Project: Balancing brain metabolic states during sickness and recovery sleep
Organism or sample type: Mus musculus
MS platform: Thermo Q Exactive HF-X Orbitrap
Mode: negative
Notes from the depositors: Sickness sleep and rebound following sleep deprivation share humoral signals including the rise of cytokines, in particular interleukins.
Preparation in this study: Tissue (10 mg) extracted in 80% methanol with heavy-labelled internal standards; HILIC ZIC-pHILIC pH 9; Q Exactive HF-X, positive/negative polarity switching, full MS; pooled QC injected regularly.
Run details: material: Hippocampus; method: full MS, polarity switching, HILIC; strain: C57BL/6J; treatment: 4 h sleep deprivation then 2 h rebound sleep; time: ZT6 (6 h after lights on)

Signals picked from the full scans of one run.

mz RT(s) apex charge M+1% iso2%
174.956 414 1.4e6 - - -
228.993 417 4.4e6 - - -
196.064 417 2.8e6 - - -
256.059 417 2.0e6 1 10 32
94.925 417 7.5e5 - - -
336.898 417 3.6e5 - - -
243.062 418 3.2e6 1 9 2
92.928 418 1.3e6 - - -
153.030 418 3.3e5 - - -
129.092 419 2.3e6 - - -
85.029 419 1.3e6 - - -
142.998 419 1.3e6 - - -
334.991 419 3.4e5 - - -
147.030 420 2.9e6 - - -
239.003 420 9.4e5 - - -
75.009 420 5.2e5 - - -
316.980 420 4.8e5 - - -
248.054 421 2.2e6 - - -
145.014 421 9.9e5 - - -
189.040 421 8.2e5 1 8 -
212.023 421 5.4e5 - - -
258.074 421 3.6e5 - - -
276.931 421 3.5e5 - - -
111.008 422 1.5e6 - - -
122.085 422 1.2e6 - - -
94.925 422 8.7e5 - - -
76.970 422 7.5e5 - - -
181.028 423 2.3e6 1 5 5
330.918 423 1.1e6 1 30 50
312.908 423 9.7e5 - - -
258.920 423 7.8e5 - - -
78.959 423 6.0e5 - - -
288.908 423 4.1e5 - - -
252.941 423 3.3e5 - - -
121.029 425 3.7e6 - - -
196.064 425 2.7e6 1 6 6
84.009 425 1.3e6 - - -
269.054 425 8.2e5 1 8 32
178.054 425 6.1e5 - - -
132.867 425 5.0e5 - - -
98.974 425 4.7e5 - - -
211.039 425 4.0e5 - - -
94.990 425 3.7e5 - - -
197.807 426 1.8e6 - - -
107.036 426 1.4e6 - - -
195.810 426 1.4e6 - - -
106.041 426 1.0e6 - - -
132.056 426 7.2e5 - - -
158.045 426 6.4e5 - - -
148.051 426 3.9e5 - - -
134.864 426 3.2e5 - - -
122.085 427 3.8e6 - - -
143.107 427 2.8e6 - - -
142.998 427 1.9e6 1 7 -
174.956 427 1.7e6 - - -
294.993 427 1.4e6 1 8 -
134.894 427 1.3e6 - - -
99.008 427 9.1e5 - - -
132.030 427 5.5e5 - - -
293.997 427 4.3e5 - - -
229.000 427 3.8e5 - - -
188.092 427 3.8e5 - - -
147.030 428 3.4e6 - - -
111.008 428 1.5e6 - - -
252.065 428 1.5e6 1 7 -
232.924 428 5.8e5 - - -
198.954 428 4.1e5 - - -
314.905 428 3.8e5 - - -
72.943 429 1.3e6 - - -
132.954 429 5.5e5 - - -
242.079 429 5.0e5 - - -
156.946 429 4.9e5 - - -
139.016 429 3.1e5 - - -
210.931 430 2.3e6 - - -
215.032 430 1.5e6 1 8 32
70.946 430 1.5e6 - - -
130.957 430 1.2e6 - - -
286.911 430 8.1e5 - - -
255.034 430 7.3e5 - - -
185.022 430 6.5e5 - - -
209.934 430 6.2e5 - - -
94.990 430 4.2e5 - - -
187.037 431 2.7e6 1 7 35
142.998 431 1.9e6 - - -
226.012 431 1.4e6 1 8 36
92.928 431 1.3e6 - - -
209.030 431 1.2e6 - - -
101.024 431 8.7e5 - - -
174.956 432 1.8e6 - - -
111.008 432 1.5e6 - - -
145.014 432 1.2e6 1 6 -
112.988 432 7.4e5 - - -
333.095 432 6.7e5 1 11 -
136.891 432 3.6e5 - - -
96.972 432 3.4e5 - - -
121.029 436 4.2e6 - - -
143.107 436 3.5e6 - - -
166.993 436 1.3e6 - - -
112.051 436 9.8e5 - - -
120.069 436 8.6e5 - - -
76.970 436 8.4e5 - - -
101.060 437 4.1e6 - - -
73.029 437 2.7e6 - - -
287.051 437 1.9e6 1 9 -
111.020 437 1.1e6 - - -
151.061 437 9.1e5 - - -
135.030 438 4.6e6 - - -
152.995 438 7.3e5 - - -
138.019 439 3.7e6 - - -
87.045 439 3.3e6 - - -
120.069 439 2.7e6 - - -
199.170 439 1.0e6 - - -
143.107 440 3.6e6 - - -
76.970 440 8.7e5 - - -
123.902 440 3.9e5 - - -
93.034 442 4.6e6 - - -
171.139 442 1.8e6 - - -
165.040 442 1.5e6 - - -
84.009 442 1.4e6 - - -
166.993 442 1.2e6 - - -
93.001 442 9.4e5 - - -
168.050 442 5.4e5 - - -
136.033 442 4.0e5 - - -
316.980 442 3.1e5 - - -
185.012 442 3.0e5 - - -
211.001 443 7.2e5 - - -
96.977 445 6.4e5 - - -
139.984 446 2.4e6 - - -
174.956 446 2.0e6 - - -
211.001 447 3.7e6 1 5 -
165.040 447 2.7e6 - - -
121.029 448 4.3e6 - - -
138.019 448 3.6e6 - - -
147.030 448 3.6e6 - - -
87.045 448 3.3e6 - - -
87.009 448 2.3e6 - - -
166.993 448 1.2e6 - - -
94.990 448 6.7e5 - - -
129.092 449 2.6e6 - - -
84.009 449 1.3e6 - - -
172.957 449 1.1e6 - - -
145.014 449 7.8e5 1 7 -
156.946 449 5.8e5 - - -
194.905 449 3.2e5 - - -
112.051 451 1.1e6 - - -
197.022 451 4.7e5 - - -
121.029 452 4.2e6 - - -
165.019 452 9.6e5 1 8 -
197.022 454 9.2e5 - - -
167.021 455 3.9e6 1 5 -
282.084 456 4.7e6 1 10 -
185.012 456 1.0e6 - - -
93.001 456 8.8e5 - - -
76.970 456 8.7e5 - - -
102.056 456 8.0e5 - - -
134.894 456 4.8e5 - - -
226.996 457 2.9e6 - - -
89.024 457 1.7e6 - - -
228.993 457 1.0e6 - - -
96.977 457 6.8e5 - - -
215.032 457 5.0e5 - - -
208.985 457 5.0e5 - - -
107.036 457 4.1e5 - - -
361.006 457 3.5e5 - - -
73.029 458 2.7e6 - - -
112.051 458 1.3e6 - - -
179.056 460 5.8e5 - - -
87.009 461 3.0e6 - - -
222.098 461 2.9e6 1 9 -
160.097 461 4.7e5 - - -
174.956 462 2.2e6 - - -
101.024 462 1.8e6 1 5 -
166.993 462 1.3e6 - - -
307.066 462 3.3e5 - - -
341.171 463 8.1e5 1 17 -
351.198 463 7.0e5 - - -
343.178 463 4.5e5 - - -
152.995 463 3.0e5 - - -
437.069 464 4.1e5 - - -
143.107 465 3.7e6 - - -
159.077 465 1.5e6 1 7 -
173.009 465 1.2e6 - - -
142.998 465 1.1e6 - - -
145.014 465 1.0e6 - - -
401.181 465 8.1e5 - - -
189.090 465 7.0e5 - - -
393.160 465 4.4e5 - - -
93.034 466 4.7e6 - - -
121.029 466 4.5e6 - - -
101.060 466 4.4e6 - - -
87.045 466 3.5e6 - - -
165.040 466 1.7e6 - - -
89.024 466 1.6e6 - - -
391.154 466 9.2e5 1 17 27
254.015 466 5.2e5 - - -
76.970 470 8.4e5 - - -
85.029 471 1.5e6 - - -
95.980 471 9.0e5 - - -
129.092 472 2.9e6 - - -
115.040 472 9.6e5 - - -
116.928 472 7.3e5 - - -
195.051 474 2.9e6 1 6 -
157.036 474 1.1e6 - - -
96.977 474 6.5e5 - - -
166.993 475 1.6e6 - - -
156.946 475 8.5e5 - - -
130.022 475 6.6e5 - - -
145.014 478 8.6e5 - - -
93.034 479 4.8e6 - - -
138.019 479 3.8e6 - - -
383.046 479 1.5e6 - - -
173.009 479 1.1e6 - - -
102.056 479 8.9e5 1 6 -
363.022 479 3.7e5 - - -
173.093 480 1.3e6 1 7 -
96.969 482 4.8e6 - - -
134.894 482 2.3e6 - - -
116.928 482 1.9e6 - - -
107.036 482 1.5e6 - - -
99.008 482 9.7e5 - - -
245.043 482 8.3e5 - - -
112.988 482 8.1e5 - - -
123.946 482 6.4e5 - - -
132.056 482 6.4e5 - - -
208.985 482 5.8e5 - - -
94.990 482 5.1e5 - - -
109.040 482 4.2e5 - - -
121.052 482 4.1e5 - - -
348.086 483 3.5e5 1 20 -
401.056 486 9.2e5 1 15 -
115.040 486 8.9e5 - - -
330.080 486 3.1e5 - - -
165.040 487 3.0e6 1 5 3
166.993 487 1.4e6 1 4 -
95.980 487 9.3e5 - - -
500.125 487 8.9e5 1 22 -
617.204 487 7.5e5 1 22 -
170.045 487 4.5e5 - - -
519.185 487 4.2e5 - - -
518.135 487 3.8e5 - - -
143.107 488 3.6e6 - - -
73.029 488 2.7e6 - - -
290.087 488 1.6e6 1 12 -
89.024 488 1.4e6 - - -
145.014 488 8.7e5 - - -
194.905 488 7.6e5 - - -
320.091 488 4.5e5 - - -
347.102 488 3.2e5 - - -
112.051 489 1.3e6 - - -
174.016 490 3.6e6 - - -
116.928 490 7.7e5 - - -
333.049 490 4.4e5 - - -
96.969 491 2.4e6 - - -
219.175 492 3.9e6 - - -
151.040 492 2.8e6 - - -
173.009 492 9.9e5 - - -
190.035 492 8.8e5 - - -
111.008 493 2.6e6 - - -
209.030 493 2.3e6 - - -
175.043 496 8.9e5 - - -
234.923 496 5.6e5 - - -
189.004 497 4.7e5 - - -
356.975 497 4.3e5 - - -
121.029 498 4.3e6 - - -
138.019 498 3.8e6 - - -
96.969 498 2.5e6 - - -
175.018 498 1.7e6 - - -
118.051 498 1.5e6 - - -
278.998 498 4.9e5 - - -
83.014 498 4.3e5 - - -
102.019 498 3.9e5 - - -
93.034 499 4.8e6 - - -
143.107 499 3.9e6 - - -
174.956 499 3.6e6 - - -
87.045 499 3.4e6 - - -
73.029 499 2.6e6 - - -
135.030 499 2.0e6 - - -
89.024 499 1.7e6 - - -
365.035 499 1.1e6 - - -
112.988 499 1.1e6 - - -
76.970 499 9.1e5 - - -
386.112 499 6.0e5 - - -
288.119 499 3.9e5 - - -
219.175 500 4.0e6 - - -
175.043 500 3.2e6 - - -
373.038 500 2.1e6 1 30 70
156.946 500 1.3e6 - - -
348.932 500 9.7e5 - - -
423.094 500 7.3e5 - - -
172.900 500 6.0e5 - - -
175.700 500 5.6e5 - - -
174.898 500 5.4e5 - - -
234.991 500 5.4e5 - - -
174.352 500 5.4e5 - - -
372.030 500 4.8e5 - - -
572.079 500 4.6e5 - - -
389.012 500 3.8e5 - - -
175.005 501 3.6e6 1 8 -
175.028 501 3.5e6 - - -
253.002 501 1.6e6 - - -
350.048 501 1.4e6 - - -
350.930 501 1.0e6 - - -
393.047 501 9.4e5 1 21 -
175.012 501 8.0e5 - - -
175.016 501 7.6e5 - - -
437.019 501 6.2e5 - - -
175.034 501 5.5e5 - - -
201.021 501 5.2e5 - - -
257.006 501 4.6e5 - - -
393.012 501 3.6e5 - - -
375.002 501 3.4e5 - - -
358.046 502 3.0e6 1 17 64
322.021 502 1.1e6 - - -
113.024 502 8.2e5 - - -
71.014 502 7.3e5 - - -
421.079 502 6.0e5 - - -
122.033 502 5.6e5 - - -
321.013 502 5.4e5 - - -
207.014 502 3.3e5 - - -
123.061 504 1.4e6 - - -
335.094 504 1.3e6 1 11 -
99.008 504 1.1e6 - - -
263.070 504 4.9e5 - - -
299.053 504 4.4e5 - - -
94.990 504 3.6e5 - - -
249.021 505 3.3e6 - - -
166.993 505 1.8e6 - - -
271.003 505 1.6e6 - - -
134.047 505 5.5e5 - - -
175.020 506 3.5e6 1 5 -
79.957 506 2.7e6 - - -
73.029 506 2.7e6 - - -
175.067 506 4.4e5 - - -
391.032 506 3.0e5 - - -
171.006 507 2.4e6 - - -
106.041 507 9.1e5 - - -
302.035 507 4.6e5 - - -
279.952 507 4.4e5 - - -
219.175 508 4.6e6 - - -
124.018 508 3.0e6 - - -
171.139 508 1.9e6 - - -
403.555 508 5.2e5 - - -
101.060 509 4.4e6 - - -
123.995 509 3.7e6 1 10 -
138.019 509 3.6e6 - - -
124.017 509 3.5e6 - - -
157.087 509 4.0e5 - - -
133.087 509 3.8e5 - - -
121.029 510 4.5e6 - - -
111.947 510 1.5e6 - - -
78.959 510 1.3e6 - - -
749.080 511 9.0e5 1 25 26
81.953 511 8.7e5 - - -
94.038 511 4.6e5 - - -
626.061 511 3.2e5 - - -
499.050 512 4.6e6 1 10 18
624.065 512 1.5e6 - - -
874.095 512 7.9e5 1 33 34
250.021 512 6.6e5 - - -
78.959 514 2.6e6 1 7 22
316.033 514 7.8e5 - - -
374.036 514 5.1e5 - - -
298.023 514 4.1e5 - - -
103.999 514 3.2e5 - - -
320.099 514 3.1e5 - - -
111.947 515 2.5e6 - - -
506.124 515 1.6e6 1 19 -
106.981 515 9.4e5 - - -
631.139 515 8.1e5 1 20 -
235.170 515 6.1e5 - - -
167.011 515 5.0e5 - - -
756.153 515 4.8e5 - - -
226.048 516 3.9e6 1 7 -
125.004 516 3.3e6 - - -
88.040 516 2.1e6 - - -
124.012 516 1.6e6 - - -
230.019 516 4.9e5 - - -
428.108 516 4.2e5 - - -
152.995 517 1.4e6 - - -
125.000 517 1.4e6 - - -
181.027 517 1.1e6 - - -
124.410 517 8.1e5 - - -
242.079 517 7.9e5 - - -
123.606 517 7.7e5 - - -
121.029 518 4.7e6 - - -
254.033 518 3.5e5 - - -
115.076 519 4.8e6 - - -
195.050 519 1.9e6 - - -
630.120 519 4.3e5 - - -
505.105 519 3.0e5 - - -
73.029 520 2.7e6 - - -
101.060 521 4.3e6 - - -
471.069 521 3.8e6 1 15 -
143.107 521 3.6e6 - - -
387.164 521 3.4e6 1 13 -
96.969 521 2.2e6 - - -
130.073 521 7.1e5 - - -
386.145 521 5.4e5 - - -
134.047 521 5.1e5 - - -
255.076 521 4.9e5 - - -
